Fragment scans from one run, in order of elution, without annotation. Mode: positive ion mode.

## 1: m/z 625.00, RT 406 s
strong (>30%): 287.173 447.293
medium (5-30%): 112.113 265.108 268.206 272.238 284.237 288.177 417.243 448.296 461.272 491.318 505.296 511.157

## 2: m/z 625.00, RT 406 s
strong (>30%): 287.174 447.293
medium (5-30%): 112.112 149.024 207.066 265.108 272.238 284.237 288.177 448.296 461.271 491.318 505.297 511.158

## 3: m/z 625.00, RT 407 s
strong (>30%): 287.174 447.293 511.158
medium (5-30%): 112.113 149.024 207.066 265.108 272.238 284.238 448.297 461.272 491.319 505.297 512.161

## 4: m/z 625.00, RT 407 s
strong (>30%): 149.024 265.108 447.293 491.319 511.158
medium (5-30%): 112.113 207.066 272.238 284.238 287.174 448.297 461.272 505.298 512.161

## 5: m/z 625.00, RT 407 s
strong (>30%): 265.108 447.294 511.158
medium (5-30%): 112.113 149.024 166.123 207.066 272.238 284.238 448.296 461.272 491.319 505.298 512.162

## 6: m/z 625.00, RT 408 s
strong (>30%): 265.108 447.294 511.158
medium (5-30%): 112.112 149.024 207.066 272.238 284.238 448.297 461.272 491.319 505.298 512.162 535.345

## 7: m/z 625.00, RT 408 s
strong (>30%): 149.024 265.108 447.294 491.319 511.158
medium (5-30%): 112.112 207.066 272.238 284.238 448.297 461.272 505.298 512.162 535.345

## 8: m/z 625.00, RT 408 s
strong (>30%): 149.024 265.108 447.293 491.319 511.158
medium (5-30%): 112.112 207.066 272.238 284.237 448.297 461.272 505.298 512.162 535.345

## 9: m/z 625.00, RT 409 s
strong (>30%): 149.024 207.066 265.108 447.293 461.271 491.319 505.298 511.158 535.345
medium (5-30%): 112.113 272.237 284.238 492.323 512.162

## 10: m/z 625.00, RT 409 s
strong (>30%): 149.024 207.066 265.108 447.293 491.319 505.299 511.158 535.345
medium (5-30%): 112.113 272.238 277.142 284.238 461.272 512.162

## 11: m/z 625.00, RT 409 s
strong (>30%): 149.024 207.065 265.108 491.319 511.158 535.344
medium (5-30%): 112.112 272.238 277.142 284.237 447.293 461.271 505.297 512.161

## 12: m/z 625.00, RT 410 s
strong (>30%): 149.023 207.066 265.108 491.319 511.158 535.345
medium (5-30%): 112.112 272.238 284.237 447.293 461.271 505.297 512.161 536.348

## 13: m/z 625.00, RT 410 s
strong (>30%): 207.066 265.108 511.159 535.347
medium (5-30%): 112.112 149.024 272.239 284.239 447.294 461.272 491.320 505.300 512.163 536.351

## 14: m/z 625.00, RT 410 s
strong (>30%): 149.024 207.066 265.108 491.319 505.298 511.158 535.345
medium (5-30%): 112.112 272.238 284.238 447.293 461.271 512.162 536.348

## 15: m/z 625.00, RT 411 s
strong (>30%): 149.024 207.066 265.108 272.238 491.319 505.298 511.159 535.346
medium (5-30%): 112.113 284.238 447.293 461.271 512.162 579.370

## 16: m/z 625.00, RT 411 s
strong (>30%): 112.113 149.024 207.066 265.108 272.238 284.238 491.319 505.298 511.158 535.346 579.371
medium (5-30%): 512.162 536.349 549.324

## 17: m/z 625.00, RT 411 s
strong (>30%): 112.113 149.024 207.066 265.108 272.238 284.238 491.318 505.299 511.158 535.345 579.371
medium (5-30%): 274.273 512.161 536.349

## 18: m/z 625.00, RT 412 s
strong (>30%): 149.024 207.066 265.108 272.238 274.274 284.238 297.040 355.082 453.116 491.318 505.299 511.158 535.345 579.371

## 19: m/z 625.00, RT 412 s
strong (>30%): 149.024 189.055 207.066 265.108 274.274 297.040 355.082 453.116 511.158 535.345
medium (5-30%): 272.238 413.124 505.299 579.372

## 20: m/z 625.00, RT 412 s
strong (>30%): 149.024 189.055 207.066 274.274 297.040 355.081 453.115 511.157 535.344
medium (5-30%): 265.107 413.123 454.119 505.297 579.371

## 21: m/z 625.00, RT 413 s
strong (>30%): 149.024 189.055 207.066 297.040 355.082 413.124 453.116
medium (5-30%): 121.029 265.108 274.274 454.120 511.158 535.345 579.372

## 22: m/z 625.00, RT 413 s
strong (>30%): 149.024 189.055 207.066 297.040 355.082 413.124 453.116
medium (5-30%): 121.029 265.108 298.044 454.119 511.158 535.345 579.372

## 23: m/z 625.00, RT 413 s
strong (>30%): 149.024 189.055 207.066 297.040 355.082 413.123 453.116
medium (5-30%): 121.029 265.108 298.043 451.232 454.119 535.345 579.372

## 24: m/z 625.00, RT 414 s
strong (>30%): 149.024 189.055 207.066 297.040 355.081 413.123 451.231 453.116
medium (5-30%): 121.029 272.238 454.119 535.345 549.324 579.371

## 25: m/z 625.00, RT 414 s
strong (>30%): 149.024 189.055 207.066 297.040 355.082 413.123 451.231 453.116 535.345 579.372
medium (5-30%): 121.029 272.238 454.119 549.324

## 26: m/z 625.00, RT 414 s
strong (>30%): 149.024 189.055 207.066 297.040 355.082 413.124 451.231 453.116 535.345 579.371
medium (5-30%): 272.238 284.237 511.158 549.325

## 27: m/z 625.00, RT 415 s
strong (>30%): 149.024 207.066 297.040 355.082 451.231 453.116 511.158 535.345 549.324 579.372
medium (5-30%): 189.055 272.238 327.142 413.124

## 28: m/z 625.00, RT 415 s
strong (>30%): 149.024 189.055 207.066 297.040 327.143 355.082 451.232 453.116 511.158 535.345 579.372
medium (5-30%): 272.238 413.124 549.325

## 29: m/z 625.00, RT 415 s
strong (>30%): 149.024 189.055 207.066 297.040 327.142 355.082 453.116 535.345 579.371
medium (5-30%): 272.238 413.123 454.120 549.325 623.397

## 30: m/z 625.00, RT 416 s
strong (>30%): 149.024 189.055 207.066 297.040 355.082 453.116 579.372
medium (5-30%): 121.029 327.142 413.124 454.119 535.345 549.324 623.397

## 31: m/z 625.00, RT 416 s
strong (>30%): 149.024 207.066 297.040 355.082 453.116 579.372
medium (5-30%): 121.029 189.055 327.142 413.124 454.120 535.345 549.325 623.398

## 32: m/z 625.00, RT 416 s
strong (>30%): 149.024 189.055 207.066 297.040 355.082 453.116 579.372 623.397
medium (5-30%): 272.238 305.173 413.124 454.120 535.345 549.324

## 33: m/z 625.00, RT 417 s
strong (>30%): 149.024 207.066 297.040 355.081 453.116 535.345 579.371 623.397
medium (5-30%): 189.055 272.238 284.238 305.173 413.124 549.324

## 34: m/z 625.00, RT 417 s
strong (>30%): 149.024 207.066 297.040 355.082 453.116 535.345 579.371 623.398
medium (5-30%): 189.055 272.238 284.238 305.173 413.123 549.323

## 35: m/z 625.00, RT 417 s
strong (>30%): 149.024 207.065 297.040 355.082 453.116 579.371 623.397
medium (5-30%): 189.055 272.238 284.237 305.173 535.344 549.323 593.350

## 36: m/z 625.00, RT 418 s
strong (>30%): 149.024 207.066 272.238 284.238 297.040 355.082 453.116 535.344 549.324 579.371 593.350 623.398
medium (5-30%): 305.173 580.374

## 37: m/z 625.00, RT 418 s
strong (>30%): 84.081 149.024 207.066 225.197 272.238 284.237 297.040 453.116 579.371 593.350 623.398
medium (5-30%): 305.173 355.082 549.324

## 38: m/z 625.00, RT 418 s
strong (>30%): 84.081 100.113 149.024 225.197 272.238 284.237 579.371 593.351 623.398
medium (5-30%): 112.113 143.118 329.280 453.116 580.374

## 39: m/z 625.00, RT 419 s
strong (>30%): 61.040 83.086 84.081 100.113 225.197 579.373 623.400
medium (5-30%): 55.054 112.112 143.119 272.238 284.239 329.281 593.354

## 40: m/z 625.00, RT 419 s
strong (>30%): 84.081 100.113 143.118 225.197 284.238 579.372 623.398
medium (5-30%): 112.112 268.207 272.238 286.253 329.280 580.375 593.350

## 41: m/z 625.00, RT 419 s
strong (>30%): 100.112 225.197 284.238 579.371 623.398
medium (5-30%): 84.082 112.112 135.081 143.118 272.238 286.253 373.200 580.375 593.350

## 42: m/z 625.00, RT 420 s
strong (>30%): 225.197 579.370 623.398
medium (5-30%): 100.113 112.112 135.081 143.118 268.206 272.238 284.238 286.253 373.199 580.374 593.350

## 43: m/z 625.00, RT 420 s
strong (>30%): 135.081 579.372 623.398
medium (5-30%): 100.112 112.113 225.197 268.207 272.238 284.238 286.253 373.200 485.180 580.376 593.350

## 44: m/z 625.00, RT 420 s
strong (>30%): 135.081 284.237 579.371 623.397
medium (5-30%): 112.112 149.024 207.066 272.238 286.253 373.200 471.200 485.178 580.374 593.350

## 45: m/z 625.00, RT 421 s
strong (>30%): 284.238 471.199 579.371 623.398
medium (5-30%): 112.113 135.081 149.024 207.066 263.163 272.238 286.253 305.174 580.374 593.350

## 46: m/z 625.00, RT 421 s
strong (>30%): 284.238 286.253 471.200 579.371 623.398
medium (5-30%): 112.112 135.081 149.024 263.163 268.206 272.238 305.174 472.203 593.351

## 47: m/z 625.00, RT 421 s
strong (>30%): 116.071 270.242 272.239 284.237 286.254 471.199 579.371 623.398
medium (5-30%): 112.112 263.163 305.174 330.264 333.169 593.350

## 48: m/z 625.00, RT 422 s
strong (>30%): 116.071 270.243 330.264 471.199 623.397
medium (5-30%): 112.113 263.163 271.246 272.239 284.237 286.253 333.169 491.238 579.371

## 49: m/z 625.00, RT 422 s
strong (>30%): 116.071 270.243 330.264 623.397
medium (5-30%): 112.112 271.246 272.239 284.237 286.253 331.267 333.169 471.200 491.238 579.371

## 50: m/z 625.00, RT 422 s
strong (>30%): 116.071 270.243 330.264 623.397
medium (5-30%): 112.112 271.246 272.239 284.237 286.253 331.268 389.316 400.174 491.238 579.370

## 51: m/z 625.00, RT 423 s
strong (>30%): 116.071 270.243 330.264 623.397
medium (5-30%): 112.113 135.081 271.246 272.239 284.238 286.253 389.316 400.173 491.238 579.371

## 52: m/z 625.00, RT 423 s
strong (>30%): 116.071 240.233 270.242 284.237 330.264 491.238 623.397
medium (5-30%): 112.112 135.081 272.238 286.253 389.315 400.173 579.369

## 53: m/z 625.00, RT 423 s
strong (>30%): 240.233 270.242 623.397
medium (5-30%): 112.112 116.070 241.236 272.238 284.238 286.253 330.265 423.287 445.269 491.239 579.369

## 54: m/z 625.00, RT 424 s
strong (>30%): 240.233
medium (5-30%): 112.112 207.065 241.236 265.108 270.240 272.237 274.253 284.237 286.253 423.287 445.268 579.370 623.397

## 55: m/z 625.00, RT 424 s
strong (>30%): 240.233
medium (5-30%): 112.112 241.236 265.107 272.238 274.253 284.237 286.253 423.288 445.269 623.397
weak (<5%): 207.065 511.157 579.369

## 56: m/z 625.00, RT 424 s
strong (>30%): 240.233
medium (5-30%): 112.112 207.066 241.236 265.108 284.238 286.253 423.288 445.270 511.158 623.397
weak (<5%): 272.237 274.253 365.276

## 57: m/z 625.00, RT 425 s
strong (>30%): 240.233
medium (5-30%): 95.086 112.112 207.066 241.236 265.108 284.238 286.253 511.160 623.399
weak (<5%): 109.101 272.238 423.288 445.272

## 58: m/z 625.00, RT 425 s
strong (>30%): 240.233
medium (5-30%): 112.112 149.024 207.066 241.236 265.108 272.238 284.237 286.253 511.157 529.205 623.397
weak (<5%): 365.277 405.225

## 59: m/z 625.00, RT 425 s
strong (>30%): 240.233
medium (5-30%): 112.112 149.024 207.066 241.236 265.108 268.207 272.237 284.238 286.253 349.198 511.158 529.205 623.397

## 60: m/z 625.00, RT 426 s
strong (>30%): 240.233 286.253 515.226 529.206 623.397
medium (5-30%): 112.112 207.066 265.108 272.238 275.163 284.237 511.158 565.192 587.172

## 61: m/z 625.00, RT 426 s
strong (>30%): 112.112 240.233 272.238 284.238 286.253 515.226 529.204 565.191 587.173 623.397
medium (5-30%): 265.108 275.162 309.132 516.230

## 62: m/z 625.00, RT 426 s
strong (>30%): 286.253 515.226 565.191 587.173
medium (5-30%): 112.112 240.233 265.108 272.238 275.162 284.238 516.230 566.194 588.177 623.396

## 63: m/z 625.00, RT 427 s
strong (>30%): 286.253 515.225 565.190 587.172
medium (5-30%): 112.112 265.107 272.237 275.162 284.237 511.157 516.229 566.194 588.175 623.396

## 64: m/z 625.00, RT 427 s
strong (>30%): 286.253 515.226 565.191 587.172
medium (5-30%): 112.113 207.066 265.107 275.162 284.238 511.158 516.229 566.194 588.176 623.396

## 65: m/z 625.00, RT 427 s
strong (>30%): 112.112 149.024 207.066 265.108 284.238 286.253 511.158 515.226 565.191 587.173 623.397
medium (5-30%): 298.253 566.195 588.176

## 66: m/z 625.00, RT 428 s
strong (>30%): 112.113 149.024 207.066 265.108 272.238 275.163 284.238 286.253 298.253 511.158 515.227 565.191 587.173 623.396

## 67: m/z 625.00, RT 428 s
strong (>30%): 112.112 149.024 207.066 265.108 272.238 284.238 286.254 298.253 511.158 565.192 587.173 623.397
medium (5-30%): 275.162 515.228

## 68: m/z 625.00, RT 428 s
strong (>30%): 112.112 149.024 207.066 265.108 272.238 284.237 286.253 298.253 511.158 623.396
medium (5-30%): 123.081 349.199 405.224 519.312

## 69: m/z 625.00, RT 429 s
strong (>30%): 112.112 134.097 207.067 265.108 272.237 284.238 286.253 298.253 405.226 511.157
medium (5-30%): 149.023 349.199 519.310 623.395

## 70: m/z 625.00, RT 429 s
strong (>30%): 112.112 134.097 207.066 265.108 284.238 286.253 298.253 511.158
medium (5-30%): 254.192 263.164 272.238 405.227 519.312 623.396

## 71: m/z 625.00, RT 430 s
strong (>30%): 112.112 207.066 254.192 263.164 265.107 284.237 286.254 298.253 511.158
medium (5-30%): 134.097 149.023 235.169 268.206 519.310

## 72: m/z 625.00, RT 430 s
strong (>30%): 112.112 207.066 235.169 254.192 263.165 265.107 268.207 284.238 286.253 298.253 511.158 519.310 573.232
medium (5-30%): 405.224

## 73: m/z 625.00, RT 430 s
strong (>30%): 112.112 235.169 263.165 265.108 268.207 284.238 286.253 296.332 298.253 347.306 373.200 405.226 519.311 573.232

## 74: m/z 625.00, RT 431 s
strong (>30%): 286.253 347.306 573.231
medium (5-30%): 112.113 165.139 263.164 265.109 265.228 284.238 298.254 348.310 373.199 519.311 559.252

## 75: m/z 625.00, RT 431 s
strong (>30%): 286.254 347.306 559.252
medium (5-30%): 112.112 165.139 247.217 263.163 265.109 265.228 284.238 298.253 348.309 519.310 573.232

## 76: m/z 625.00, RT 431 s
strong (>30%): 286.254 347.306 559.252
medium (5-30%): 112.112 165.139 214.253 247.217 263.163 265.227 284.238 298.253 348.310 560.256 573.232

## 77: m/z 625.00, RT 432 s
strong (>30%): 286.253 347.306 559.252 560.255
medium (5-30%): 112.112 165.139 214.254 247.218 265.228 284.237 298.253 348.309 519.312 573.232

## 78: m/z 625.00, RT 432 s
strong (>30%): 214.254 286.254 347.306 559.252
medium (5-30%): 112.112 123.081 165.139 207.065 265.108 284.237 298.253 348.310 519.312 560.255

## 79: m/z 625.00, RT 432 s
strong (>30%): 214.254 286.254 298.253 347.306 559.253 560.256
medium (5-30%): 112.112 274.253 284.238 333.169 393.087 405.225 431.297 519.311

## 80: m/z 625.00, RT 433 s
strong (>30%): 112.112 214.254 284.238 286.253 298.253 333.169 431.296 519.312 559.252
medium (5-30%): 275.164 347.306 393.087 405.226 560.255

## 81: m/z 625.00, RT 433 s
strong (>30%): 286.253 298.253 333.168 431.297
medium (5-30%): 91.055 112.112 207.065 214.254 275.163 284.237 334.172 491.239 519.311 559.253

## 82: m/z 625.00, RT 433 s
strong (>30%): 286.253 298.253 333.168 491.238
medium (5-30%): 91.054 112.113 123.081 135.081 275.163 284.238 334.171 431.297 492.240 519.310

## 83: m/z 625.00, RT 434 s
strong (>30%): 333.168 491.237
medium (5-30%): 112.112 237.113 284.238 286.253 293.176 298.254 299.183 423.362 441.373 492.240 519.310 599.393

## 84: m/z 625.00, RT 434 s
strong (>30%): 491.237
medium (5-30%): 112.112 209.118 237.113 286.253 298.253 299.184 333.168 423.362 424.365 441.373 442.377 492.240 599.393

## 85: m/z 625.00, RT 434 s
strong (>30%): 491.237
medium (5-30%): 159.077 209.118 237.113 286.253 293.175 299.184 333.168 423.362 424.366 441.373 442.376 492.240 599.394

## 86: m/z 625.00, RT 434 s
strong (>30%): 491.236
medium (5-30%): 159.077 209.117 237.112 286.253 293.175 423.362 424.365 441.372 442.376 492.240 599.394 617.257 617.404

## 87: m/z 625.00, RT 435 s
strong (>30%): 491.236
medium (5-30%): 159.077 209.118 237.112 286.253 293.175 423.362 424.365 435.174 441.372 442.376 492.240 599.394 617.257

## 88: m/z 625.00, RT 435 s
strong (>30%): 491.237
medium (5-30%): 209.118 228.269 237.113 286.253 293.176 298.253 423.362 441.373 442.376 492.240 599.394 603.278 617.258

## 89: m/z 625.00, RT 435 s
strong (>30%): 491.236 603.277
medium (5-30%): 112.112 228.269 237.112 286.253 298.253 423.362 431.260 441.372 492.240 505.332 599.394 604.281

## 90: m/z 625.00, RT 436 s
strong (>30%): 286.253 491.237 603.278
medium (5-30%): 112.112 228.269 237.112 298.253 405.225 423.362 431.262 441.373 492.241 505.333 604.281

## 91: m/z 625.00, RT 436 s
strong (>30%): 286.253 298.253 431.261 491.238 505.334 603.277 604.280
medium (5-30%): 112.113 228.268 254.192 284.236 300.268 405.226 519.311

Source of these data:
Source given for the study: cover crops
Preparation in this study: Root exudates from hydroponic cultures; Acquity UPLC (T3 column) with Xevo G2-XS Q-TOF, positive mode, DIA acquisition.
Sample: material: root exudate; method: UPLC T3 column, positive mode, Q-TOF DIA; setting: hydroponic
Project: CoverCrop RootExudates LCMS/MS DIA
Tags: cover crops, root exudates
Repository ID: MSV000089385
